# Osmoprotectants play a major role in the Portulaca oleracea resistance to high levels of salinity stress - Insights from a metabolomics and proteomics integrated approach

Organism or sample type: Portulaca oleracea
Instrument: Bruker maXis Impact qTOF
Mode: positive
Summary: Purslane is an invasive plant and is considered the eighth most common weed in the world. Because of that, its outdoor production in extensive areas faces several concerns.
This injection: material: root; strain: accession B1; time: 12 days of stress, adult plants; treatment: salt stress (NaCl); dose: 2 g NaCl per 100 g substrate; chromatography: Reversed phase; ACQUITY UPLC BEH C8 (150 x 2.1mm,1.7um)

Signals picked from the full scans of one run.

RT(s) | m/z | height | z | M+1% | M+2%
3 | 149.0 | 1.5e3 | - | - | -
4 | 575.4 | 2.4e3 | - | - | -
4 | 801.7 | 2.3e3 | - | - | -
4 | 815.7 | 2.0e3 | - | - | -
4 | 341.3 | 1.9e3 | - | - | -
4 | 135.0 | 1.5e3 | - | - | -
5 | 355.3 | 2.5e3 | - | - | -
5 | 449.3 | 2.5e3 | - | - | -
5 | 829.7 | 2.5e3 | 1 | 70 | -
5 | 493.3 | 2.3e3 | - | - | -
5 | 577.5 | 2.2e3 | - | - | -
5 | 384.2 | 2.0e3 | - | - | -
5 | 763.2 | 2.0e3 | - | - | -
5 | 581.4 | 1.9e3 | - | - | -
5 | 385.2 | 1.9e3 | - | - | -
5 | 619.4 | 1.7e3 | - | - | -
5 | 267.2 | 1.7e3 | - | - | -
5 | 245.1 | 1.7e3 | - | - | -
5 | 764.2 | 1.7e3 | - | - | -
5 | 367.3 | 1.7e3 | - | - | -
5 | 998.8 | 1.5e3 | - | - | -
5 | 237.1 | 1.3e3 | - | - | -
5 | 365.3 | 2.6e3 | - | - | -
5 | 531.4 | 2.6e3 | - | - | -
5 | 173.1 | 2.5e3 | - | - | -
5 | 563.5 | 2.4e3 | - | - | -
5 | 487.4 | 2.4e3 | - | - | -
5 | 399.3 | 2.1e3 | - | - | -
5 | 309.2 | 1.9e3 | - | - | -
5 | 311.3 | 1.8e3 | - | - | -
5 | 241.1 | 1.7e3 | - | - | -
5 | 531.5 | 1.7e3 | - | - | -
5 | 942.3 | 1.6e3 | - | - | -
5 | 213.1 | 1.5e3 | - | - | -
5 | 765.2 | 1.5e3 | - | - | -
5 | 625.4 | 1.5e3 | - | - | -
5 | 685.4 | 1.3e3 | - | - | -
5 | 239.2 | 2.1e3 | - | - | -
5 | 378.9 | 1.9e3 | - | - | -
6 | 424.9 | 2.0e3 | - | - | -
6 | 285.2 | 1.8e3 | - | - | -
6 | 446.9 | 1.6e3 | - | - | -
6 | 161.0 | 1.1e3 | - | - | -
6 | 884.5 | 2.1e3 | - | - | -
6 | 930.2 | 2.0e3 | - | - | -
6 | 181.1 | 1.7e3 | - | - | -
6 | 840.3 | 1.2e3 | - | - | -
6 | 976.1 | 2.0e3 | - | - | -
6 | 211.1 | 1.4e3 | - | - | -
7 | 942.8 | 2.4e3 | - | - | -
7 | 738.8 | 2.2e3 | - | - | -
8 | 175.0 | 1.6e3 | - | - | -
10 | 149.0 | 1.9e3 | - | - | -
10 | 238.0 | 1.4e3 | - | - | -
11 | 220.0 | 1.6e3 | - | - | -
11 | 236.0 | 1.4e3 | - | - | -
13 | 103.1 | 2.4e3 | - | - | -
13 | 160.0 | 1.4e3 | - | - | -
15 | 119.1 | 1.8e3 | - | - | -
16 | 177.0 | 1.9e3 | - | - | -
19 | 220.0 | 1.3e3 | - | - | -
23 | 177.0 | 1.5e3 | - | - | -
25 | 220.0 | 1.5e3 | - | - | -
28 | 119.1 | 1.4e3 | - | - | -
33 | 160.0 | 1.4e3 | - | - | -
39 | 102.1 | 1.2e3 | - | - | -
42 | 160.0 | 2.5e3 | - | - | -
42 | 218.0 | 2.1e3 | - | - | -
42 | 177.0 | 2.4e3 | - | - | -
44 | 244.0 | 2.1e3 | - | - | -
44 | 582.9 | 1.6e3 | - | - | -
45 | 443.0 | 2.5e3 | - | - | -
45 | 102.6 | 2.4e3 | - | - | -
45 | 292.0 | 2.0e3 | - | - | -
45 | 184.0 | 1.9e3 | - | - | -
45 | 82.0 | 1.7e3 | - | - | -
45 | 302.1 | 1.4e3 | - | - | -
45 | 428.9 | 2.5e3 | - | - | -
45 | 524.9 | 2.4e3 | - | - | -
45 | 289.0 | 2.3e3 | - | - | -
45 | 410.9 | 2.3e3 | - | - | -
45 | 268.9 | 2.3e3 | - | - | -
45 | 303.1 | 2.1e3 | - | - | -
45 | 288.0 | 2.1e3 | - | - | -
45 | 525.9 | 2.0e3 | - | - | -
45 | 305.0 | 1.9e3 | - | - | -
45 | 412.9 | 1.9e3 | - | - | -
45 | 90.5 | 1.8e3 | - | - | -
45 | 143.0 | 1.7e3 | - | - | -
45 | 514.9 | 1.7e3 | - | - | -
45 | 446.9 | 1.6e3 | - | - | -
45 | 119.0 | 1.6e3 | - | - | -
45 | 516.9 | 1.5e3 | - | - | -
45 | 430.9 | 1.3e3 | - | - | -
46 | 290.0 | 2.5e3 | - | - | -
46 | 83.5 | 2.4e3 | - | - | -
46 | 169.1 | 2.2e3 | - | - | -
46 | 133.0 | 2.2e3 | - | - | -
46 | 173.1 | 2.1e3 | - | - | -
46 | 333.0 | 2.0e3 | - | - | -
46 | 101.0 | 1.9e3 | - | - | -
46 | 526.9 | 1.9e3 | - | - | -
46 | 272.0 | 1.8e3 | - | - | -
46 | 411.9 | 1.6e3 | - | - | -
46 | 583.9 | 1.3e3 | - | - | -
46 | 111.1 | 1.8e3 | - | - | -
46 | 151.0 | 1.5e3 | - | - | -
47 | 117.1 | 1.7e3 | - | - | -
47 | 160.0 | 2.2e3 | - | - | -
48 | 177.0 | 1.6e3 | - | - | -
48 | 218.0 | 1.1e3 | - | - | -
49 | 130.1 | 1.9e3 | - | - | -
49 | 288.9 | 2.5e3 | - | - | -
49 | 140.1 | 2.4e3 | - | - | -
49 | 424.9 | 2.1e3 | - | - | -
49 | 304.9 | 1.8e3 | - | - | -
51 | 294.9 | 2.2e3 | - | - | -
51 | 794.8 | 1.9e3 | - | - | -
51 | 844.8 | 1.8e3 | - | - | -
51 | 970.7 | 1.7e3 | - | - | -
51 | 990.8 | 2.4e3 | - | - | -
51 | 766.8 | 2.0e3 | - | - | -
51 | 902.7 | 2.0e3 | - | - | -
51 | 412.8 | 1.7e3 | - | - | -
51 | 904.8 | 1.6e3 | - | - | -
51 | 820.8 | 1.6e3 | - | - | -
51 | 804.8 | 1.4e3 | - | - | -
51 | 396.9 | 2.5e3 | - | - | -
51 | 494.8 | 2.2e3 | - | - | -
51 | 290.8 | 2.2e3 | - | - | -
51 | 156.0 | 1.8e3 | - | - | -
52 | 189.2 | 2.2e3 | - | - | -
53 | 110.1 | 1.7e3 | - | - | -
53 | 142.0 | 1.4e3 | - | - | -
53 | 147.0 | 1.2e3 | - | - | -
57 | 305.1 | 1.6e3 | - | - | -
57 | 261.0 | 1.5e3 | - | - | -
60 | 203.0 | 1.8e3 | - | - | -
61 | 113.0 | 1.5e3 | - | - | -
61 | 292.0 | 1.3e3 | - | - | -
61 | 324.0 | 1.8e3 | - | - | -
61 | 294.0 | 1.7e3 | - | - | -
62 | 85.0 | 2.1e3 | - | - | -
62 | 338.0 | 2.0e3 | - | - | -
62 | 212.1 | 1.4e3 | - | - | -
63 | 180.1 | 2.4e3 | - | - | -
65 | 176.1 | 2.3e3 | - | - | -
65 | 264.0 | 1.5e3 | - | - | -
65 | 149.0 | 1.5e3 | - | - | -
66 | 170.1 | 2.4e3 | - | - | -
66 | 142.0 | 1.3e3 | - | - | -
66 | 262.0 | 1.7e3 | - | - | -
67 | 325.1 | 2.2e3 | - | - | -
68 | 386.2 | 2.0e3 | - | - | -
71 | 255.1 | 1.9e3 | - | - | -
72 | 271.1 | 2.2e3 | - | - | -
72 | 541.1 | 1.9e3 | - | - | -
72 | 558.1 | 1.7e3 | - | - | -
72 | 505.2 | 2.5e3 | - | - | -
72 | 783.2 | 2.1e3 | - | - | -
72 | 247.1 | 1.3e3 | - | - | -
73 | 187.1 | 2.3e3 | - | - | -
73 | 707.2 | 2.2e3 | - | - | -
73 | 276.0 | 2.1e3 | - | - | -
73 | 388.2 | 1.9e3 | - | - | -
73 | 205.1 | 1.7e3 | - | - | -
73 | 522.2 | 1.7e3 | - | - | -
73 | 496.2 | 1.5e3 | - | - | -
74 | 397.0 | 1.6e3 | - | - | -
74 | 154.1 | 2.5e3 | - | - | -
75 | 119.1 | 1.6e3 | - | - | -
75 | 366.1 | 1.6e3 | - | - | -
77 | 149.0 | 1.4e3 | - | - | -
78 | 441.1 | 1.7e3 | - | - | -
79 | 685.2 | 1.5e3 | - | - | -
81 | 146.1 | 1.8e3 | - | - | -
81 | 505.2 | 1.2e3 | - | - | -
81 | 496.2 | 1.8e3 | - | - | -
81 | 541.1 | 1.1e3 | - | - | -
82 | 533.2 | 1.4e3 | - | - | -
82 | 496.2 | 1.8e3 | - | - | -
82 | 362.2 | 1.3e3 | - | - | -
83 | 154.1 | 2.3e3 | - | - | -
83 | 142.0 | 1.6e3 | - | - | -
83 | 523.2 | 1.3e3 | - | - | -
83 | 397.0 | 1.3e3 | - | - | -
86 | 159.0 | 1.2e3 | - | - | -
87 | 149.0 | 1.8e3 | - | - | -
89 | 119.1 | 1.9e3 | - | - | -
92 | 119.1 | 1.4e3 | - | - | -
97 | 177.0 | 1.3e3 | - | - | -
98 | 119.1 | 1.4e3 | - | - | -
103 | 343.1 | 1.3e3 | - | - | -
107 | 149.0 | 2.5e3 | - | - | -
113 | 119.1 | 1.7e3 | - | - | -
116 | 203.0 | 1.6e3 | - | - | -
118 | 142.0 | 2.0e3 | - | - | -
119 | 104.1 | 2.6e3 | - | - | -
119 | 133.0 | 2.6e3 | - | - | -
121 | 203.0 | 1.9e3 | - | - | -
